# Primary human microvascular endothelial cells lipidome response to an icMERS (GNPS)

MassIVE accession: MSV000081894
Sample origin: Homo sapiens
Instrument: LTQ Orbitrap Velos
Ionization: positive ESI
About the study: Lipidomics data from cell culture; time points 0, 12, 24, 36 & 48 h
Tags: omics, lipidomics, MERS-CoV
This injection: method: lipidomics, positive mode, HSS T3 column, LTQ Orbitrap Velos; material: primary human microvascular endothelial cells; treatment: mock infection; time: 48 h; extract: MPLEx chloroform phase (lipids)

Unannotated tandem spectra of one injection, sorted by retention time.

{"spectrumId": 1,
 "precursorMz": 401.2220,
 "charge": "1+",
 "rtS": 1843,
 "mass_to_charge": [95.085, 109.101, 123.116, 175.111, 289.097, 311.294, 345.160, 365.319, 383.330, 401.222],
 "rel": [10, 9, 8, 16, 14, 13, 230, 34, 72, 999]}

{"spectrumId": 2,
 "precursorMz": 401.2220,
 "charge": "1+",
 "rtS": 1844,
 "mass_to_charge": [149.088, 163.150, 175.089, 217.163, 229.200, 247.215, 253.243, 257.201, 271.282, 275.281, 289.311, 311.305, 341.320, 345.176, 346.257, 365.342, 383.355, 384.336],
 "rel": [30, 31, 53, 48, 33, 33, 35, 45, 56, 52, 53, 49, 36, 999, 41, 362, 729, 54]}

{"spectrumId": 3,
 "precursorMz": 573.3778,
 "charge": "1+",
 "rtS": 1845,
 "mass_to_charge": [286.330, 419.423, 461.465, 499.453, 513.442, 515.504, 517.464, 527.587, 531.398, 537.519, 554.532, 555.449, 556.417],
 "rel": [290, 31, 165, 46, 35, 104, 100, 32, 63, 44, 73, 999, 86]}

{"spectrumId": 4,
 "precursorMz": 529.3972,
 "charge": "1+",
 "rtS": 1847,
 "mass_to_charge": [211.051, 267.113, 361.155, 417.217, 473.280],
 "rel": [97, 198, 88, 999, 937]}

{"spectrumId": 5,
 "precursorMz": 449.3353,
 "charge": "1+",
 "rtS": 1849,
 "mass_to_charge": [109.147, 123.087, 151.178, 165.201, 323.323, 375.355, 389.453, 391.354, 393.245, 403.439, 413.418, 430.496, 431.411, 432.272],
 "rel": [32, 70, 40, 64, 49, 36, 81, 175, 119, 60, 122, 39, 999, 55]}

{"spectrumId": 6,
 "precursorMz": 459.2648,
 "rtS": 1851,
 "mass_to_charge": [347.139, 402.226, 403.198, 403.239, 459.258],
 "rel": [264, 160, 999, 360, 341]}

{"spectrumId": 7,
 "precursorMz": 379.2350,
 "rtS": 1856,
 "mass_to_charge": [109.146, 113.103, 123.080, 137.100, 139.124, 151.106, 193.182, 221.281, 233.225, 249.228, 251.274, 253.273, 267.151, 277.254, 291.275, 305.345, 308.077, 309.161, 319.374, 321.312, 323.284, 333.394, 337.402, 343.266, 361.306, 362.304],
 "rel": [66, 43, 112, 51, 32, 68, 46, 34, 35, 41, 33, 32, 42, 41, 48, 33, 570, 102, 36, 75, 74, 44, 41, 80, 999, 62]}

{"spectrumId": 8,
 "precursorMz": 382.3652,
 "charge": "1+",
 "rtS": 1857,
 "mass_to_charge": [326.344, 340.387, 354.415, 355.384, 364.358, 365.422],
 "rel": [34, 67, 999, 30, 259, 36]}

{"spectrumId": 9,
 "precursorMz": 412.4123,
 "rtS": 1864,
 "mass_to_charge": [170.932, 287.241, 298.314, 301.142, 301.793, 355.315, 356.322, 357.275, 370.379, 385.391, 394.414, 395.365],
 "rel": [36, 35, 51, 999, 50, 67, 314, 139, 31, 34, 809, 784]}

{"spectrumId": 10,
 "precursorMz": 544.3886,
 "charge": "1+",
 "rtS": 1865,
 "mass_to_charge": [95.086, 111.117, 119.925, 123.080, 154.120, 227.199, 342.325, 389.189, 390.188, 391.299, 401.223, 430.248, 431.217, 432.205, 432.237, 448.054, 457.290, 487.297, 488.302],
 "rel": [150, 150, 167, 171, 561, 277, 300, 202, 323, 176, 999, 172, 240, 756, 749, 153, 257, 192, 704]}

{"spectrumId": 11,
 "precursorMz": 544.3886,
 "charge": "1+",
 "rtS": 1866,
 "mass_to_charge": [227.198, 233.175, 299.278, 309.294, 341.283, 342.395, 390.431, 404.325, 431.364, 432.233, 439.360, 457.299, 458.193, 463.544, 467.473, 470.354, 481.477, 486.460, 487.334, 488.256, 489.171, 499.426, 508.351, 509.417, 512.691, 525.590, 526.482, 527.383],
 "rel": [39, 34, 50, 35, 37, 40, 104, 41, 105, 122, 60, 296, 33, 32, 34, 48, 112, 56, 146, 999, 49, 67, 72, 84, 42, 69, 609, 322]}

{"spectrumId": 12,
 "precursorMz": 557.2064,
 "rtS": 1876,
 "mass_to_charge": [183.205, 340.100, 499.309, 501.459, 522.415, 538.465, 539.996],
 "rel": [72, 90, 35, 95, 30, 67, 999]}

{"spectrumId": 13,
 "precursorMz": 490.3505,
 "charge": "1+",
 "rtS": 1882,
 "mass_to_charge": [107.085, 109.101, 121.101, 123.080, 123.116, 135.117, 136.083, 149.095, 150.100, 191.105, 191.142, 205.158, 206.162, 207.166, 233.152, 234.156, 235.159, 252.164, 253.173, 265.061, 266.066, 273.111, 309.281, 321.124, 322.127, 377.186, 378.189, 434.252],
 "rel": [36, 43, 44, 37, 54, 42, 46, 43, 57, 50, 39, 82, 73, 45, 61, 110, 70, 49, 48, 122, 101, 57, 41, 446, 661, 414, 999, 112]}

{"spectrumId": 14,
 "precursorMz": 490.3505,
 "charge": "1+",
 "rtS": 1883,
 "mass_to_charge": [378.240, 433.334, 434.283, 455.222, 472.713, 473.385],
 "rel": [42, 115, 609, 41, 186, 999]}

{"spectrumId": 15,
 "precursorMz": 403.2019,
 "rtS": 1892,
 "mass_to_charge": [193.118, 291.217, 329.317, 347.174, 348.205, 366.386, 384.402, 385.381],
 "rel": [30, 38, 55, 999, 42, 43, 115, 248]}

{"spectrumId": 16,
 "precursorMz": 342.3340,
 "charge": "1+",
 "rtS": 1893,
 "mass_to_charge": [95.085, 96.088, 97.101, 109.101, 111.116, 118.086, 270.315, 272.257, 272.294, 282.316, 285.279, 286.281, 296.330, 298.310, 312.325, 314.341, 324.325, 342.333],
 "rel": [39, 19, 20, 28, 17, 22, 22, 14, 18, 15, 17, 44, 27, 15, 52, 391, 275, 999]}

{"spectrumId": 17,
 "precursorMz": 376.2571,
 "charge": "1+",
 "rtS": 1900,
 "mass_to_charge": [151.126, 293.282, 302.293, 321.131, 341.280, 357.400, 358.345, 359.346],
 "rel": [86, 304, 154, 999, 95, 92, 670, 629]}

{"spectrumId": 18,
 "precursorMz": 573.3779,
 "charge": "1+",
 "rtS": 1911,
 "mass_to_charge": [286.311, 287.306, 461.499, 501.393, 515.431, 517.492, 527.621, 537.544, 554.634, 555.476, 556.558],
 "rel": [120, 197, 79, 32, 110, 80, 31, 44, 78, 999, 63]}

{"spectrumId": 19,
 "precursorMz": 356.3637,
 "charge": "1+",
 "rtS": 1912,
 "mass_to_charge": [234.245, 267.904, 295.330, 300.162, 301.196, 310.344, 311.297, 314.336, 324.313, 326.361, 338.343, 339.274],
 "rel": [39, 33, 139, 67, 38, 87, 58, 56, 46, 56, 999, 106]}

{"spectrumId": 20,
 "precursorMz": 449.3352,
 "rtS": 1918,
 "mass_to_charge": [137.160, 151.117, 307.329, 375.272, 389.448, 391.460, 393.297, 403.404, 413.481, 421.459, 431.407, 432.337],
 "rel": [33, 48, 30, 39, 102, 139, 123, 62, 105, 58, 999, 68]}

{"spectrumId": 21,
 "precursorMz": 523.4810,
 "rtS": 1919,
 "mass_to_charge": [312.258, 367.368, 407.315, 433.473, 435.402, 449.414, 459.468, 463.503, 465.432, 467.300, 477.569, 478.447, 487.492, 491.471, 505.421, 506.416],
 "rel": [37, 36, 40, 31, 122, 56, 47, 82, 158, 65, 125, 47, 153, 31, 999, 807]}

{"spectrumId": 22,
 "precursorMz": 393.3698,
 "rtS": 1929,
 "mass_to_charge": [95.085, 109.094, 113.079, 123.076, 137.163, 149.035, 150.123, 151.092, 165.126, 167.069, 169.158, 179.163, 189.194, 191.216, 193.168, 249.262, 279.267, 280.146, 281.196, 317.290, 333.386, 335.342, 337.197, 347.324, 351.346, 357.361, 375.337, 376.267],
 "rel": [39, 129, 45, 114, 57, 79, 59, 122, 76, 32, 36, 44, 37, 33, 65, 41, 34, 60, 225, 45, 35, 647, 119, 33, 107, 140, 999, 843]}

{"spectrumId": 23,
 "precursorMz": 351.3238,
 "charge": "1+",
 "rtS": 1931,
 "mass_to_charge": [95.085, 97.101, 109.101, 111.116, 113.059, 121.101, 123.116, 137.096, 137.132, 141.090, 149.132, 151.111, 151.147, 155.106, 165.127, 165.163, 179.142, 179.179, 183.137, 193.158, 197.153, 207.174, 221.190, 225.184, 249.221, 315.304, 333.314, 351.322],
 "rel": [515, 353, 745, 341, 427, 162, 779, 180, 818, 282, 159, 141, 486, 280, 253, 344, 187, 263, 758, 134, 164, 228, 142, 133, 186, 187, 560, 999]}

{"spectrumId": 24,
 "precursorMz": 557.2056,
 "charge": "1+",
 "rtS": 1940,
 "mass_to_charge": [183.166, 339.969, 499.377, 500.356, 501.418, 538.546, 539.994, 540.753, 549.266],
 "rel": [84, 76, 38, 71, 168, 85, 999, 42, 31]}

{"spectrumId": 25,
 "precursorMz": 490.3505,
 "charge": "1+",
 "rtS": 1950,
 "mass_to_charge": [234.157, 321.123, 322.127, 377.186, 378.189, 433.247, 434.252],
 "rel": [33, 107, 149, 379, 999, 46, 305]}

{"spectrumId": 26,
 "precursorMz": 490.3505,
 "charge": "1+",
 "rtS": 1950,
 "mass_to_charge": [378.286, 433.265, 434.260, 455.303, 473.293],
 "rel": [63, 172, 999, 31, 602]}

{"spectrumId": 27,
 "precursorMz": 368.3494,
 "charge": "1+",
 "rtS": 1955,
 "mass_to_charge": [95.085, 97.101, 102.091, 106.086, 109.101, 111.116, 112.075, 123.116, 126.090, 137.132, 151.148, 256.299, 270.316, 282.314, 298.309, 308.330, 309.314, 310.309, 322.345, 323.330, 326.341, 337.308, 340.356, 350.340],
 "rel": [192, 134, 40, 42, 142, 78, 67, 144, 52, 56, 42, 56, 57, 365, 900, 59, 497, 268, 231, 491, 117, 91, 702, 999]}

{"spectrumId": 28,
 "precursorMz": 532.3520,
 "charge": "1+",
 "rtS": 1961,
 "mass_to_charge": [213.029, 292.200, 293.204, 363.164, 364.168, 378.193, 419.196, 420.199, 475.258, 476.260, 513.420],
 "rel": [43, 50, 54, 128, 183, 39, 310, 999, 46, 369, 41]}

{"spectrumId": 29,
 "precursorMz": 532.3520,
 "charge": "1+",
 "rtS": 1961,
 "mass_to_charge": [420.318, 474.670, 475.340, 476.269, 477.010, 487.422, 514.389, 515.412],
 "rel": [80, 32, 184, 999, 64, 40, 202, 92]}

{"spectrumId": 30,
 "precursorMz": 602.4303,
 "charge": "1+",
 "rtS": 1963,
 "mass_to_charge": [155.045, 270.299, 271.320, 313.335, 314.194, 319.279, 486.282, 489.427, 490.424, 493.767, 508.564, 514.698, 515.337, 529.376, 539.370, 542.482, 544.489, 545.737, 546.477, 555.069, 556.160, 557.346, 566.400, 567.576, 583.955, 584.740, 585.414, 593.682],
 "rel": [58, 288, 61, 88, 51, 98, 61, 121, 96, 47, 51, 84, 999, 104, 155, 81, 101, 133, 176, 53, 76, 278, 87, 66, 335, 574, 682, 137]}

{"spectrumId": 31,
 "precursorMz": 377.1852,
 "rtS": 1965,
 "mass_to_charge": [97.136, 121.119, 123.139, 137.143, 139.162, 149.086, 151.141, 165.131, 191.234, 195.159, 223.219, 233.211, 251.218, 261.087, 265.144, 289.258, 293.282, 303.309, 307.357, 319.332, 321.105, 322.211, 331.408, 341.375, 358.294, 359.363, 360.340],
 "rel": [63, 34, 49, 64, 42, 38, 39, 80, 59, 33, 60, 70, 52, 35, 96, 37, 130, 39, 36, 75, 999, 42, 33, 45, 48, 752, 34]}

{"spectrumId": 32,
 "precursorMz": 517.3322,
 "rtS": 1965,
 "mass_to_charge": [227.200, 348.143, 349.145, 387.207, 403.201, 404.205, 405.208, 443.269, 460.267, 461.271, 517.336],
 "rel": [55, 60, 66, 127, 77, 533, 954, 138, 248, 999, 340]}

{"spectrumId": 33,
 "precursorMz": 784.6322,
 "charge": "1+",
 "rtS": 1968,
 "mass_to_charge": [270.315, 403.202, 459.264, 515.326],
 "rel": [999, 322, 331, 115]}

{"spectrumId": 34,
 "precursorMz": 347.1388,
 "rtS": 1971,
 "mass_to_charge": [135.138, 149.068, 175.209, 203.087, 291.078, 329.256],
 "rel": [48, 34, 41, 34, 999, 122]}

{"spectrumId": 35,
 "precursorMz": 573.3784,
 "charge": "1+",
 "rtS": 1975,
 "mass_to_charge": [286.212, 499.504, 515.416, 516.708, 517.504, 531.437, 555.398, 556.365],
 "rel": [38, 33, 119, 46, 65, 37, 999, 91]}

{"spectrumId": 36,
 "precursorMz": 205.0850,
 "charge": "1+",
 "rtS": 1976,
 "mass_to_charge": [135.140, 147.063, 149.144, 177.167, 187.181],
 "rel": [94, 31, 999, 74, 148]}

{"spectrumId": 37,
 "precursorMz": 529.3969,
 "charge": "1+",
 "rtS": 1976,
 "mass_to_charge": [211.051, 267.114, 361.155, 417.217, 473.280],
 "rel": [81, 171, 89, 999, 881]}

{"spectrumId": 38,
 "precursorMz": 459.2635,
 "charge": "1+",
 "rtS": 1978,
 "mass_to_charge": [403.226, 441.466],
 "rel": [999, 55]}

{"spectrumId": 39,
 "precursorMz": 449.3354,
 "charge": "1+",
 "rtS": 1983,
 "mass_to_charge": [109.118, 123.050, 151.094, 165.195, 347.398, 375.345, 376.217, 389.289, 391.337, 393.368, 403.362, 407.424, 413.377, 421.407, 431.351, 432.250],
 "rel": [53, 121, 53, 59, 31, 58, 36, 78, 125, 61, 44, 35, 78, 34, 999, 56]}

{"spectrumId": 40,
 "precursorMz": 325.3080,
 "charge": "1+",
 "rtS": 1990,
 "mass_to_charge": [93.069, 95.085, 97.064, 97.101, 99.080, 107.085, 109.100, 111.080, 111.116, 121.101, 123.116, 125.096, 125.132, 127.111, 135.080, 135.116, 137.132, 139.111, 149.132, 151.148, 163.147, 177.163, 257.246, 282.315, 283.319, 289.288, 307.298, 325.305],
 "rel": [21, 126, 25, 90, 16, 36, 98, 20, 57, 56, 76, 20, 24, 16, 43, 60, 31, 22, 59, 20, 33, 24, 20, 54, 25, 94, 395, 999]}

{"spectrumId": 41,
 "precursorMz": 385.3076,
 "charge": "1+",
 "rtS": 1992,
 "mass_to_charge": [95.085, 109.101, 188.083, 189.090, 216.114, 217.121, 255.101, 283.168, 311.163, 323.329, 324.327, 339.230, 356.378, 366.371, 367.226, 385.309],
 "rel": [37, 31, 103, 357, 33, 999, 34, 318, 100, 99, 66, 185, 40, 53, 192, 258]}

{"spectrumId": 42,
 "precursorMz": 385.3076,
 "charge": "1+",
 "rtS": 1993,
 "mass_to_charge": [189.099, 217.210, 259.214, 329.247, 339.411, 367.279, 368.382],
 "rel": [97, 999, 72, 134, 41, 959, 60]}

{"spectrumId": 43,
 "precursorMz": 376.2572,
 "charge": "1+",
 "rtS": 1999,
 "mass_to_charge": [95.003, 123.121, 207.207, 208.102, 222.140, 263.176, 264.189, 292.242, 293.214, 302.245, 318.351, 319.264, 320.241, 321.133, 341.222, 358.352, 359.356],
 "rel": [93, 131, 999, 855, 205, 448, 657, 108, 351, 176, 111, 146, 554, 134, 148, 671, 483]}

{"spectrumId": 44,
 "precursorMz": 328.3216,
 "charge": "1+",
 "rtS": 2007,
 "mass_to_charge": [298.339, 310.332, 311.346],
 "rel": [999, 246, 295]}

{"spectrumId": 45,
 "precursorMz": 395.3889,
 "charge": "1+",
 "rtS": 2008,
 "mass_to_charge": [95.132, 97.117, 109.093, 111.098, 123.162, 125.109, 127.141, 137.119, 139.118, 151.135, 165.158, 179.206, 191.222, 193.204, 207.260, 233.217, 235.259, 251.287, 253.224, 293.307, 307.305, 335.412, 339.328, 351.380, 354.408, 359.389, 377.390, 378.364],
 "rel": [64, 66, 129, 85, 126, 70, 41, 105, 41, 233, 106, 68, 103, 88, 55, 70, 47, 54, 41, 48, 46, 82, 69, 119, 58, 215, 999, 38]}

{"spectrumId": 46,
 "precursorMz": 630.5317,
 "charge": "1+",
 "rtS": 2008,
 "mass_to_charge": [140.106, 363.273, 364.280, 389.288, 431.335, 432.338, 475.398, 476.405, 501.413, 518.403, 558.484, 615.504, 630.528],
 "rel": [12, 57, 42, 25, 18, 13, 73, 184, 27, 400, 26, 12, 999]}

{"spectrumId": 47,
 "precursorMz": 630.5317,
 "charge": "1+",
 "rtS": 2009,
 "mass_to_charge": [475.435, 476.440, 517.614, 518.445, 519.444, 612.593, 613.542],
 "rel": [71, 118, 31, 999, 182, 33, 33]}

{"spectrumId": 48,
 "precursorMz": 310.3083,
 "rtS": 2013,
 "mass_to_charge": [72.096, 83.050, 97.109, 98.089, 99.138, 111.025, 112.128, 123.153, 124.070, 125.143, 128.061, 137.059, 138.142, 142.156, 156.142, 170.139, 184.214, 198.165, 212.162, 226.190, 240.220, 254.227, 268.296, 275.239, 292.238, 293.255, 310.312],
 "rel": [16, 13, 19, 5, 5, 16, 5, 6, 6, 11, 5, 8, 6, 11, 13, 36, 49, 73, 119, 134, 149, 142, 25, 21, 44, 35, 999]}

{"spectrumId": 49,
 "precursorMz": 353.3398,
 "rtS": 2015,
 "mass_to_charge": [95.107, 97.098, 109.110, 111.123, 123.114, 125.103, 127.129, 137.103, 139.162, 149.159, 163.178, 165.180, 167.216, 177.147, 179.147, 191.192, 193.211, 205.186, 233.219, 269.191, 277.250, 279.305, 295.279, 297.220, 317.331, 335.284, 336.408, 353.337],
 "rel": [71, 129, 156, 102, 167, 110, 39, 80, 58, 201, 51, 74, 76, 80, 57, 303, 71, 67, 70, 36, 58, 44, 44, 40, 522, 999, 154, 524]}

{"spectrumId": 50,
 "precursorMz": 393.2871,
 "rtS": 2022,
 "mass_to_charge": [109.135, 113.112, 114.084, 137.111, 149.093, 150.002, 151.047, 165.098, 167.072, 168.105, 169.139, 179.138, 193.169, 207.152, 235.289, 262.216, 263.131, 279.182, 280.139, 281.154, 333.302, 335.359, 337.272, 349.292, 357.356, 365.325, 375.368, 376.271],
 "rel": [100, 152, 95, 59, 292, 258, 266, 79, 76, 50, 46, 42, 41, 48, 42, 42, 65, 84, 208, 408, 66, 671, 93, 41, 129, 44, 999, 921]}

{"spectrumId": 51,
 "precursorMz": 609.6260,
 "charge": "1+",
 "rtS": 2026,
 "mass_to_charge": [227.278, 283.273, 298.294, 312.364, 355.058, 535.459, 549.649, 551.532, 553.346, 554.267, 564.529, 591.451, 592.521, 598.117],
 "rel": [41, 46, 79, 999, 146, 30, 42, 50, 288, 124, 31, 134, 114, 149]}
